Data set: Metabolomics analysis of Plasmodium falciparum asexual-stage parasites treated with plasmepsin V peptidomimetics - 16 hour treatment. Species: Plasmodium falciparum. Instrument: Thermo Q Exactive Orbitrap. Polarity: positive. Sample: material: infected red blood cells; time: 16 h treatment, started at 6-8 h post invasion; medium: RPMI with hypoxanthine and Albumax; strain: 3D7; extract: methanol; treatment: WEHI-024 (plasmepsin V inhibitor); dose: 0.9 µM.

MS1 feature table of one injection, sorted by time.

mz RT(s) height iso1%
393.863 491 7.1e4 -
340.315 491 5.6e4 -
162.039 491 5.5e4 -
95.060 491 4.5e4 -
801.310 491 4.3e4 -
696.818 491 3.6e4 -
168.123 491 3.5e4 -
486.867 492 3.3e5 -
643.838 492 1.3e5 -
249.148 492 1.1e5 -
269.126 492 1.1e5 -
559.855 492 7.6e4 -
833.783 492 6.8e4 -
130.065 492 6.5e4 -
247.178 492 4.6e4 -
235.921 493 8.2e4 -
143.073 493 6.1e4 -
170.060 494 7.5e4 -
804.756 494 4.6e4 -
873.801 495 1.4e5 -
1083.753 495 5.7e4 -
317.172 495 4.8e4 -
183.101 495 4.6e4 -
1096.718 495 4.5e4 -
447.848 495 4.0e4 -
674.836 496 2.1e5 -
1052.758 496 1.8e5 -
144.080 496 1.6e5 -
114.055 496 1.5e5 -
537.873 496 1.2e5 -
895.785 496 9.0e4 -
453.277 496 7.3e4 -
177.091 496 6.4e4 -
329.005 496 6.3e4 -
231.185 496 5.4e4 -
698.542 496 4.7e4 -
946.793 497 1.4e5 -
106.971 497 1.0e5 -
466.843 497 6.7e4 -
239.089 497 6.1e4 -
232.034 497 5.7e4 -
862.811 498 1.4e5 -
118.065 498 1.1e5 -
811.801 498 1.0e5 -
146.060 498 8.8e4 -
128.963 498 7.0e4 -
1011.266 498 6.0e4 -
676.809 499 1.4e5 -
305.124 499 6.3e4 -
1012.737 499 4.5e4 -
654.828 500 2.6e5 -
128.967 500 5.6e4 -
885.292 500 5.2e4 -
358.892 501 2.2e5 -
780.800 501 6.4e4 -
314.280 501 6.0e4 -
1147.726 501 4.5e4 -
180.065 502 3.0e5 -
276.180 502 1.5e5 -
400.243 502 9.6e4 -
195.122 502 8.5e4 -
210.149 502 4.8e4 -
412.795 502 4.6e4 -
835.665 502 3.8e4 -
176.037 502 3.6e4 -
789.819 503 1.8e5 -
112.087 503 1.2e5 -
1021.757 503 9.7e4 -
413.790 503 7.4e4 -
296.051 503 5.0e4 -
365.127 503 4.4e4 -
207.124 503 4.2e4 -
100.112 504 8.8e4 -
1010.765 505 1.4e5 -
1105.736 505 7.9e4 -
927.282 505 5.6e4 -
128.070 505 4.8e4 -
342.265 505 4.1e4 -
1095.248 505 3.8e4 -
633.849 506 5.1e4 -
243.103 506 3.9e4 -
497.306 506 3.9e4 -
134.027 507 1.7e5 -
128.943 507 5.9e4 -
363.244 507 5.5e4 -
675.338 507 5.2e4 -
1125.747 507 4.9e4 -
227.137 507 4.2e4 -
193.142 507 4.0e4 -
173.128 507 4.0e4 -
177.055 507 4.0e4 -
453.467 507 3.8e4 -
277.182 507 3.8e4 -
623.828 507 3.7e4 -
239.127 507 3.6e4 -
748.329 507 3.6e4 -
833.782 507 3.6e4 -
214.143 507 3.5e4 -
424.278 507 3.5e4 -
352.754 507 5.9e4 -
